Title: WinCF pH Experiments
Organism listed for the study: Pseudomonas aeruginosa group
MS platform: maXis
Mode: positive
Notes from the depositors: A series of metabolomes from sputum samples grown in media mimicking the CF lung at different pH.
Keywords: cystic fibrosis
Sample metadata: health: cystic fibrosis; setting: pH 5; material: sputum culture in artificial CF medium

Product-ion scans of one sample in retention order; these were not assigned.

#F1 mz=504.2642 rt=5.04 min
mz,intensity
123.0470,17
132.1030,10
156.0501,12
168.9558,10
193.0934,8
205.0569,11
223.0910,10
223.1266,9
281.1658,10
289.1512,10
301.1511,10
302.1523,10
303.1586,9
313.9476,14
325.2549,11
331.2115,9
332.9901,11
377.2106,8
394.2468,11
421.3018,12
424.2506,9
467.2361,10
468.2506,11
486.2525,11
487.2715,8
502.2556,8
502.6878,12
504.2649,100

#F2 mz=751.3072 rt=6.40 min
mz,intensity
105.0727,5
133.0667,5
134.0223,6
138.9384,6
184.0710,7
197.1307,5
269.1739,6
270.2251,5
280.8960,5
283.9158,5
329.2178,5
334.2139,6
335.1667,5
335.2206,7
337.1019,43
338.1067,7
338.2488,5
387.3037,6
419.1057,5
437.1938,100
438.1972,24
439.2005,7
453.2070,5
457.3933,5
508.3193,5
532.2075,6
605.5475,5
668.9239,5

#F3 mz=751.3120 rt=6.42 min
mz,intensity
83.1033,5
136.9328,6
149.0992,5
164.0108,5
183.0997,6
184.0729,8
313.6623,4
317.3236,5
333.1134,5
337.1062,29
337.1964,4
337.2272,5
337.2731,7
338.1080,16
339.2418,5
377.3418,4
393.2251,5
435.3191,4
437.1927,100
438.1981,14
438.9161,5
439.1991,10
507.1140,4
536.1948,4
607.5590,6
619.2613,5
628.9149,5
748.5728,6

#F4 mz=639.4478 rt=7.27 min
mz,intensity
89.0572,9
133.0860,7
155.1474,7
163.0753,12
169.1961,7
190.0997,7
206.8483,7
221.1415,8
293.2068,8
294.2242,8
295.1581,8
307.2372,8
323.8617,8
337.2725,7
339.2966,8
341.3043,7
363.2089,7
364.2965,8
365.1364,100
366.1410,20
399.8036,8
422.2404,7
483.2690,7
508.9194,7
556.4324,8
581.2466,8
612.5963,7
632.6240,8

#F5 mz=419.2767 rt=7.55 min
mz,intensity
123.0999,18
124.9995,16
130.0955,11
132.1001,12
141.1095,13
142.0646,14
150.0279,14
164.9261,11
172.0655,12
179.1397,14
184.0715,15
190.1162,14
192.0810,13
199.1733,12
209.1534,11
218.1279,17
244.0074,11
249.1232,11
264.2653,11
285.1178,11
285.2066,16
292.3068,12
309.1234,11
314.1801,14
372.3006,14
400.3087,13
417.1585,14
419.2733,100

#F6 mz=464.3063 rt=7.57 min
mz,intensity
87.0247,21
98.9831,19
103.0447,27
107.0563,23
109.0980,21
127.0377,25
137.0536,21
148.0934,22
157.0970,19
184.0718,21
195.1204,25
198.0916,19
203.9991,21
214.9568,19
257.1557,23
271.1893,24
294.3168,100
295.3215,52
302.8606,19
337.2763,36
365.2875,19
372.0775,21
385.2479,21
392.3383,20
448.3231,29
456.3004,26
462.1490,23
464.3045,78

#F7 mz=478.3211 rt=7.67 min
mz,intensity
89.0616,9
133.0596,7
140.0251,6
158.9713,8
159.1167,7
165.0893,7
175.0743,8
176.9547,8
184.0719,17
185.0035,7
211.0953,7
241.2143,7
272.1757,7
285.1325,6
293.1805,7
300.1615,7
311.2025,7
329.1980,14
330.1881,7
333.2147,7
337.2655,7
339.6755,6
389.2066,7
427.3696,7
435.2604,8
435.3043,8
453.6887,7
478.3206,100

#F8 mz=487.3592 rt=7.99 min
mz,intensity
106.0835,17
129.1040,13
135.1172,11
147.1273,12
150.0203,12
162.0720,12
166.0739,12
166.1559,11
169.0847,13
177.1094,16
188.0848,11
195.1230,13
203.1735,12
204.9341,13
227.2126,13
230.1705,11
245.1166,13
252.1374,11
254.1362,16
256.0951,12
258.1574,15
264.1742,12
294.1169,16
322.2748,13
351.2463,12
371.3338,13
393.2362,13
487.3595,100

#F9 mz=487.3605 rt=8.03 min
mz,intensity
111.0397,7
118.0822,7
133.0825,6
142.9429,7
145.0635,6
165.0944,8
165.1200,6
177.0023,6
188.1123,6
191.1370,9
207.0626,13
227.0570,6
231.1066,6
253.0190,6
266.2982,6
277.0740,6
286.1840,7
295.2979,6
305.1620,7
343.2200,6
347.0977,6
351.3175,8
366.3256,6
376.1685,7
415.0089,6
441.3052,6
485.4078,7
487.3617,100

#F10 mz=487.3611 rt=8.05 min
mz,intensity
89.1029,6
97.1015,6
107.0831,9
115.9120,8
118.0815,8
132.1068,9
139.1093,11
141.0739,6
151.0937,6
163.1463,6
195.1261,6
205.1592,7
207.0598,7
225.1322,8
243.1044,6
247.2190,7
263.0901,6
263.2029,7
293.1737,6
293.2084,6
319.2563,6
343.2680,6
389.2498,8
405.2272,6
451.1731,6
484.3313,6
485.3486,7
487.3577,100

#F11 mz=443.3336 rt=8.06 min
mz,intensity
86.0576,17
86.0918,13
109.0960,15
113.0957,16
119.0837,13
121.1010,13
123.0844,15
123.1174,14
124.9350,13
125.0239,12
131.0335,18
133.0986,13
142.9503,13
167.0953,13
186.1219,13
215.1344,12
217.1893,13
241.1248,13
244.1407,12
252.1756,13
252.9812,12
342.1714,11
353.1942,13
369.2763,12
405.1391,11
422.6938,12
441.3680,13
443.3334,100

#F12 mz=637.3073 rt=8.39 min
mz,intensity
83.0464,14
105.0687,12
109.1000,20
118.0817,12
147.1191,14
155.1031,12
159.1321,14
164.0798,13
239.0493,12
305.2470,17
307.1557,12
307.2253,15
309.2061,19
337.0218,24
337.2731,22
338.0297,20
338.2744,15
339.2894,31
351.2551,19
353.2667,14
361.2743,14
365.2619,16
393.0900,30
394.0860,14
525.1749,34
581.2449,100
582.2446,39
637.3026,30

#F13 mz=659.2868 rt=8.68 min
mz,intensity
83.0834,13
109.0929,13
119.0892,11
127.0952,11
128.0764,24
131.0973,14
135.0783,11
155.0806,12
158.0879,14
172.1228,11
254.2540,13
265.0899,12
271.2388,15
309.1828,11
311.2975,11
319.2556,11
321.2441,12
323.1840,23
324.1855,21
338.3364,15
349.2674,11
351.2518,14
364.0734,12
431.2859,15
471.2423,15
473.2362,12
639.3099,14
659.2863,100

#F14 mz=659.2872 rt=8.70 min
mz,intensity
107.0503,12
107.0791,11
111.0440,11
119.0867,41
123.0404,13
127.0705,14
138.0540,12
139.0729,15
163.1135,15
173.1231,12
184.0685,12
243.0798,12
263.1288,12
267.1163,17
323.1809,26
335.2211,12
349.2829,12
363.2584,12
381.2520,12
391.1546,16
391.2529,12
391.2922,12
403.1903,12
471.1154,12
471.2406,15
570.2847,12
583.2530,15
659.2855,100

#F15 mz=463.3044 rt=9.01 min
mz,intensity
124.0878,39
125.0663,36
131.0837,41
137.0679,34
145.1045,37
161.0561,31
167.1341,35
169.9470,36
185.1282,34
190.1246,40
191.1043,49
199.0500,40
221.1033,34
229.1921,48
232.0962,39
242.2863,44
256.2135,37
261.1338,36
271.2357,36
283.2597,32
333.1790,35
333.2805,43
338.1611,35
351.1795,80
417.2724,34
444.4351,35
461.3599,41
463.3066,100

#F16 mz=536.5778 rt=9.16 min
mz,intensity
77.0352,5
101.0689,9
109.0983,6
111.1122,6
121.0990,11
132.1008,6
150.0865,5
195.0625,5
219.2069,7
237.0925,10
239.1169,5
253.1032,5
254.2447,7
256.2646,5
270.3199,5
276.1191,6
282.3214,10
289.2514,6
322.2401,5
327.0035,5
344.2306,6
362.1949,8
397.3682,12
496.3020,6
497.3411,6
520.5728,7
534.3962,7
536.5779,100

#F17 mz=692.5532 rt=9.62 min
mz,intensity
84.0429,6
96.0427,8
104.1049,6
125.0007,8
163.1083,6
167.0979,6
184.0719,100
185.0758,14
195.0983,7
204.1014,7
207.1142,9
209.1168,6
229.1196,7
252.2672,6
264.2714,10
292.2929,6
307.1447,6
313.2715,8
346.1689,6
471.1064,7
482.5219,6
551.1743,7
551.5035,30
552.5076,11
553.5383,6
572.4271,6
689.4253,6
690.7857,9

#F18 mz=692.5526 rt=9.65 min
mz,intensity
86.0910,6
109.0991,7
111.0420,6
126.0509,6
127.1446,5
144.0719,5
166.0565,6
184.0723,100
185.0752,15
226.1927,7
264.2759,10
284.3448,7
320.1916,6
353.2394,6
361.2649,5
363.2511,7
366.1371,6
411.3128,6
448.2990,6
551.4554,6
551.5084,14
552.5149,13
553.5080,8
576.5656,6
688.6813,6
689.4296,7
690.4404,8
690.7783,7

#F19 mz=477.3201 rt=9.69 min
mz,intensity
112.0773,37
120.0884,27
129.0707,28
132.1032,25
140.0656,23
149.0219,23
153.1536,24
171.0660,38
171.1518,29
179.1436,24
187.1082,23
187.1572,24
196.1276,23
197.0473,29
256.2716,23
278.2740,22
293.2121,24
303.1385,23
323.1618,23
337.2630,23
347.2804,26
361.3069,25
364.1842,26
365.1957,41
376.2816,23
417.2898,22
418.3132,33
477.3256,100

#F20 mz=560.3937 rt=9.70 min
mz,intensity
101.0730,16
110.0682,12
124.0814,13
125.0701,13
151.0749,38
152.1099,13
153.0921,13
173.1392,13
179.0697,62
190.1276,15
197.0819,48
213.1718,13
216.1074,13
220.1323,12
236.1251,20
254.2863,14
267.0847,13
297.2081,13
311.2982,12
391.2102,19
413.2911,13
446.2485,16
448.2670,15
449.2803,15
500.3747,21
515.4123,13
558.3829,38
560.3918,100

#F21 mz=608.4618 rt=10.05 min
mz,intensity
155.0128,35
184.0735,26
202.1268,21
217.1192,38
230.1151,25
235.1382,24
248.1296,100
249.1279,24
252.2657,29
254.1178,22
258.1490,41
264.2649,39
265.1774,27
276.1618,87
277.1629,25
279.0814,29
293.2898,24
294.1666,31
322.1633,60
323.1684,31
336.1792,29
364.1782,22
426.4037,26
434.2912,28
508.5448,37
606.4256,76
606.5535,22
606.6781,35

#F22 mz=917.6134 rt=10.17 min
mz,intensity
149.0579,12
183.1750,12
184.0963,13
198.1030,13
254.2539,12
283.9992,16
327.0533,12
415.1788,74
416.1794,62
471.2364,100
472.2428,30
527.3021,93
528.3036,48
563.2350,20
564.2335,14
581.2372,64
582.2368,26
583.3605,17
619.2944,30
620.2994,15
637.3046,51
638.3005,19
675.3519,43
676.3634,20
693.3621,44
731.4176,34
732.4120,25
749.4218,12

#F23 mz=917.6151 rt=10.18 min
mz,intensity
227.2701,10
259.1702,18
415.1747,86
416.1799,22
471.2380,100
472.2406,17
472.3244,10
527.2988,85
528.3073,27
529.3140,10
563.2231,33
564.2402,11
581.2402,41
582.2377,20
583.3568,13
584.3747,12
619.2905,29
620.3011,11
637.3031,62
638.3122,18
675.3525,21
676.3569,19
693.3627,27
694.3669,26
731.4145,30
732.4272,11
749.4311,10
843.5380,10

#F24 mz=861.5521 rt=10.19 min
mz,intensity
109.1003,13
113.0578,14
159.1094,16
184.0727,49
207.1717,13
249.2676,16
409.2119,14
415.1758,60
416.1754,25
471.2396,71
472.2414,69
482.5443,17
509.5434,14
523.6028,14
527.3008,100
528.3021,25
563.2272,19
581.2557,19
603.5353,18
605.5411,21
619.2809,17
637.2925,19
647.6597,13
676.6304,16
693.3498,13
859.5406,14
859.7136,15
861.5534,20

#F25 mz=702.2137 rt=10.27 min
mz,intensity
132.0987,25
149.0419,41
184.0731,83
207.0315,26
223.0638,79
225.0400,37
253.0708,39
281.0495,33
285.0073,38
297.0842,47
299.0656,64
300.0310,23
339.2898,53
340.2895,46
341.0189,45
355.0714,100
356.0701,78
357.0721,29
358.0715,23
359.0294,65
360.0251,29
371.0999,63
372.1066,34
373.0973,53
429.0881,61
430.0901,28
445.1088,24
563.5512,23

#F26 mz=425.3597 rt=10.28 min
mz,intensity
91.0519,13
106.0632,17
108.0770,15
109.0982,13
123.1153,14
131.0768,16
139.1118,13
149.1090,16
156.1494,13
159.0817,17
189.1253,15
191.0987,13
211.2110,14
229.1919,13
241.2732,13
254.2825,13
259.2770,13
268.2548,12
287.1974,16
296.3447,13
304.2775,13
324.3288,37
325.3278,13
345.2784,16
381.2791,15
391.1938,14
423.1447,15
425.3596,100

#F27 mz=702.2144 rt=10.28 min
mz,intensity
149.0434,19
184.0714,43
223.0623,25
224.0646,17
225.0462,12
239.1075,10
253.0728,12
281.0494,18
285.0087,14
297.0887,16
299.0630,46
300.0687,9
301.0606,12
339.2898,36
341.0216,18
355.0695,100
356.0707,33
357.0683,34
359.0282,24
360.0233,15
371.1006,43
429.0895,31
431.0877,16
445.1286,14
561.5318,11
563.5391,19
564.5386,15
604.5349,10

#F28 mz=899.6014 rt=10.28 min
mz,intensity
66.9676,9
111.1152,10
134.0866,11
137.0585,9
167.1237,12
207.1315,12
219.1711,20
220.1723,13
227.2041,10
292.9936,9
294.0186,13
315.1144,10
382.4444,9
432.2039,10
446.3225,10
471.2405,9
497.0258,11
515.0907,12
541.3210,13
603.3918,9
615.5112,10
617.5363,10
663.4542,10
709.6252,9
752.7665,10
782.5831,10
896.7589,9
899.6010,100

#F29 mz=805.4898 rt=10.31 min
mz,intensity
79.0406,5
183.9913,5
184.0728,100
184.1129,4
185.0769,17
255.2312,4
256.2294,4
269.1999,4
387.3615,4
415.1771,21
416.1823,5
433.1965,4
471.2394,10
472.2452,4
527.3007,21
528.3035,7
529.3039,5
563.2297,5
581.2451,8
605.5473,4
619.2839,5
661.6229,7
662.6069,9
675.3563,4
732.4055,5
802.6739,5
803.6650,4
803.9303,4

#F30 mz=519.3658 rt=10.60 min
mz,intensity
81.8989,9
85.0974,8
117.9518,9
120.0803,13
123.1195,8
133.1007,9
144.8983,8
149.1014,9
175.1452,8
204.0699,9
213.1216,10
247.0437,8
254.2833,9
255.8153,9
256.2635,8
270.2786,8
282.2829,9
407.2385,21
419.4180,8
446.3763,8
461.0214,8
461.3649,8
471.4209,12
473.4060,10
477.3392,8
516.2618,9
517.5378,9
519.3661,100

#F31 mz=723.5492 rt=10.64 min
mz,intensity
125.0839,19
137.1375,18
154.0894,19
184.0735,100
184.0996,19
185.0745,42
185.1306,16
198.0721,19
217.1512,16
233.1934,18
244.1313,16
279.0894,16
292.1671,19
293.1566,18
302.1347,15
320.1510,31
337.2728,18
347.2681,18
376.2110,25
470.4205,16
579.5281,23
606.5447,23
663.4519,20
681.4999,20
685.4391,20
720.5657,21
721.5939,17
723.5540,31

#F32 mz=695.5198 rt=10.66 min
mz,intensity
101.0692,8
128.8985,7
189.1522,10
194.1107,8
200.1277,8
235.0576,8
240.1315,8
246.1434,10
256.1325,24
257.1355,14
264.2662,8
274.1429,19
275.1467,11
282.2861,8
284.1343,8
289.2688,8
292.1582,11
302.1396,19
320.1484,100
321.1517,39
322.1355,8
338.1717,9
376.2154,9
394.2221,11
395.2142,11
455.3281,8
506.3636,8
551.5017,8

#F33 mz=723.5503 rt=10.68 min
mz,intensity
124.0875,20
132.0995,14
143.0735,13
155.0902,14
159.9023,15
184.0720,100
185.0760,23
186.0783,14
197.0799,14
227.1946,13
245.1073,19
247.1655,15
248.1854,17
264.2679,16
277.1200,15
279.0891,21
302.1309,16
315.1808,13
320.1483,51
321.1531,18
364.2585,14
482.4994,14
579.5368,20
580.5318,19
605.5850,15
681.4666,18
720.5525,15
720.8207,15

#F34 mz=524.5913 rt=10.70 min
mz,intensity
270.3158,4
272.2913,2
282.3152,2
284.2932,2
522.5973,100
524.5963,10

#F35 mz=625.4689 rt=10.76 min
mz,intensity
101.0709,19
121.0640,19
132.1040,19
149.1310,16
163.0772,25
163.1035,17
181.0499,100
181.0855,25
207.0627,37
209.0786,22
235.0603,26
250.2448,21
252.2708,46
253.0701,81
256.2964,16
264.2670,88
265.2764,28
265.3233,18
266.2740,21
282.2814,23
283.2833,29
297.1803,18
406.3411,21
508.5421,21
528.4860,17
623.1663,20
623.3820,55
623.4735,17

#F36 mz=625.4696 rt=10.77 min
mz,intensity
135.0756,11
136.1154,11
153.0666,15
160.0713,12
161.0587,14
181.0494,22
182.0555,12
207.0594,27
209.0759,18
230.1411,11
235.0634,15
236.2345,11
252.2613,12
253.0724,73
256.2073,12
264.2705,100
265.2714,46
267.2825,11
282.2760,16
298.2916,11
334.3012,17
340.3005,13
380.3873,11
447.4197,12
473.3448,12
508.5508,18
623.3876,13
623.6245,18

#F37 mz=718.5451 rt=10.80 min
mz,intensity
109.0984,14
124.0892,15
135.1132,8
137.1334,9
140.0750,9
158.0358,8
166.0823,8
184.0728,100
209.0963,8
209.1222,8
217.9141,8
247.2434,11
252.2688,22
260.1233,8
264.2696,39
272.2657,8
339.2889,19
506.5024,11
518.5001,12
519.4961,13
520.5152,10
536.5019,9
537.4968,9
577.5178,57
578.5167,22
580.5291,10
605.5609,10
698.5483,17

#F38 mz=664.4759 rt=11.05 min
mz,intensity
93.0680,8
108.0770,8
124.0836,8
160.0762,8
177.1110,9
237.2179,8
252.2675,22
252.3085,8
260.1228,12
264.2672,100
265.2672,18
282.2794,14
291.2356,8
335.2758,8
495.2685,11
506.3491,9
508.3576,8
521.4523,27
552.3460,12
603.4458,8
607.3842,13
618.6142,9
630.6159,13
631.6332,10
661.4705,15
662.4979,16
662.7397,9
664.4791,23

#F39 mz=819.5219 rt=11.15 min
mz,intensity
104.1027,6
140.0814,6
143.9784,5
154.0892,7
184.0724,100
185.0751,9
186.0749,10
242.8685,6
276.1248,5
283.1170,8
295.1780,5
305.1039,6
320.1407,11
323.1091,14
435.2788,5
491.2054,6
633.5677,5
636.6102,6
654.6143,6
704.5203,5
759.5037,11
762.6136,6
816.5578,19
816.7189,6
817.5596,7
817.6683,6
817.7148,7
819.5215,38

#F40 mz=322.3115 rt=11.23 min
mz,intensity
97.0507,10
110.0589,10
110.0743,8
124.0857,10
124.1123,11
145.0950,8
148.0890,7
166.1156,9
173.0920,8
182.1491,8
203.1573,8
213.1260,11
222.1808,7
236.0867,8
236.2028,10
240.1325,8
243.1577,8
246.1955,8
260.1616,10
279.1367,11
304.1567,11
306.1916,11
307.0966,10
307.2186,10
320.1811,8
320.2096,7
320.2985,8
322.3123,100

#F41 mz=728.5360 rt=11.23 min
mz,intensity
97.1095,16
184.0711,24
195.0627,21
207.1008,23
218.1547,17
235.0956,36
279.0874,100
280.0867,27
297.0983,34
299.1472,14
307.2987,14
339.2919,50
340.2042,15
353.1643,81
354.1609,34
392.2253,15
409.2249,17
512.3748,18
554.4005,17
588.5494,17
589.5436,28
589.5792,18
617.4089,17
666.5330,19
670.5912,15
685.4380,66
686.4385,62
687.4390,39

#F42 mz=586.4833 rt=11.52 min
mz,intensity
93.0775,5
101.0588,5
123.0801,6
136.0782,5
145.0924,5
156.0724,6
193.0023,5
219.0802,5
219.1125,5
239.1690,6
250.2508,7
257.1593,5
284.2875,5
295.2265,6
323.3076,8
324.3271,9
334.1950,9
339.2328,5
356.8050,5
409.3475,5
439.1995,6
462.3036,5
469.4429,6
473.4265,5
545.4171,5
584.2612,5
584.6088,8
586.4814,100

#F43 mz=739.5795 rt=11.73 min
mz,intensity
135.1195,12
157.1192,13
165.0941,12
184.0711,71
185.0745,15
193.1571,15
205.0891,12
219.1001,12
223.0998,13
233.0833,16
238.0751,14
244.1328,16
251.0898,52
262.1411,22
269.1024,44
279.2882,13
307.1359,15
308.1503,100
309.1522,20
311.1117,12
326.1616,29
351.1993,12
381.2340,13
410.3443,14
419.2335,16
420.3260,14
575.4255,15
737.5303,14

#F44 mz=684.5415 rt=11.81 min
mz,intensity
101.0687,15
109.0981,16
124.0854,16
133.0825,16
149.1331,15
152.0849,17
152.1143,19
166.0921,18
185.9999,16
197.0826,42
207.0721,18
209.0612,18
210.1145,17
225.0755,100
226.0813,31
245.1013,20
251.1223,17
264.2650,21
282.1296,15
283.2721,14
316.2196,18
356.1816,19
445.4784,17
470.3344,16
608.4144,14
640.9354,14
680.6492,16
682.4993,15

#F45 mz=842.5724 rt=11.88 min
mz,intensity
163.1179,14
184.0751,10
185.0760,28
193.1230,10
201.1016,9
229.2061,11
245.0664,11
252.2632,9
265.2669,9
282.1488,10
292.2988,14
318.1704,11
339.1143,10
346.1626,41
347.1695,17
364.1723,14
365.1816,11
383.2831,10
476.2966,10
644.6301,13
646.6411,10
657.5053,10
727.4080,10
782.5600,13
825.6981,13
826.7208,10
839.7139,11
842.5699,100

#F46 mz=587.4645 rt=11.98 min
mz,intensity
101.0775,11
109.1014,10
111.1152,10
112.1211,10
133.0917,9
135.1151,16
149.9572,11
164.0693,10
179.1004,10
185.0576,9
201.0853,10
237.2237,10
245.1518,9
255.1516,9
306.2836,12
307.2318,9
312.2660,11
371.2309,12
403.3127,13
427.1725,10
538.3324,10
541.4177,10
564.9138,11
584.6146,14
585.5200,9
585.5591,16
585.6085,12
587.4644,100

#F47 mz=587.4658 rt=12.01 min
mz,intensity
95.0808,12
97.0722,12
123.1175,15
124.0922,13
133.0872,12
139.0813,14
163.1490,12
179.1097,16
184.8956,16
188.1397,14
208.1053,16
211.2023,12
217.1601,13
237.1014,15
306.2814,13
323.2996,12
324.3127,12
419.4351,14
471.4261,12
487.4557,13
529.4327,20
531.4534,12
542.4916,14
584.6147,15
585.4317,14
585.5007,20
585.5482,17
587.4635,100

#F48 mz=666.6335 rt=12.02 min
mz,intensity
101.0548,8
107.0975,9
149.0677,8
153.0893,9
217.1015,8
218.1396,9
229.2791,8
247.2410,22
252.2682,39
264.2687,100
265.2701,29
266.2733,9
282.2879,14
291.2981,9
293.3168,9
311.2950,8
366.3780,14
382.4171,8
495.2570,12
520.5095,9
628.5974,17
629.3782,26
630.6201,11
648.6290,17
663.4811,18
664.4671,12
664.4994,23
664.5911,10

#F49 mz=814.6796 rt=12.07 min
mz,intensity
117.0988,17
133.0851,12
146.9738,10
173.1155,10
184.0729,100
184.2099,10
185.0791,24
186.0762,11
197.2341,12
204.1188,13
207.9985,31
208.9991,11
252.2686,18
264.2699,54
265.2759,13
267.2306,13
282.2749,19
395.2267,10
415.3542,13
421.2328,10
523.7533,10
616.6038,13
634.6147,32
635.6406,15
648.5076,10
752.5329,10
796.6616,16
810.5969,13

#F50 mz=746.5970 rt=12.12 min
mz,intensity
86.0946,7
101.0668,7
109.0986,12
131.0837,6
179.8463,9
184.0727,100
191.1318,8
247.2381,9
252.2688,11
264.2686,16
265.2719,16
300.3040,7
307.1729,9
308.2888,8
320.1494,9
320.1844,8
546.5308,22
565.5419,8
579.5360,7
603.5269,18
605.5527,28
606.5490,10
606.6681,6
608.5620,7
709.3795,29
710.3801,11
726.5936,8
744.6103,8

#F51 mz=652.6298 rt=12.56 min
mz,intensity
89.0583,6
97.0961,5
123.0784,5
125.1423,6
157.0879,4
199.7946,5
223.7515,6
233.1582,5
252.2713,22
264.2179,6
264.2688,100
265.2740,25
282.2812,27
283.2843,8
293.3012,7
294.3234,5
310.3071,5
313.2941,5
368.3901,5
370.3748,8
509.4661,6
536.5734,5
602.6232,5
615.6879,5
616.6016,7
618.5272,6
632.6317,12
649.5948,11
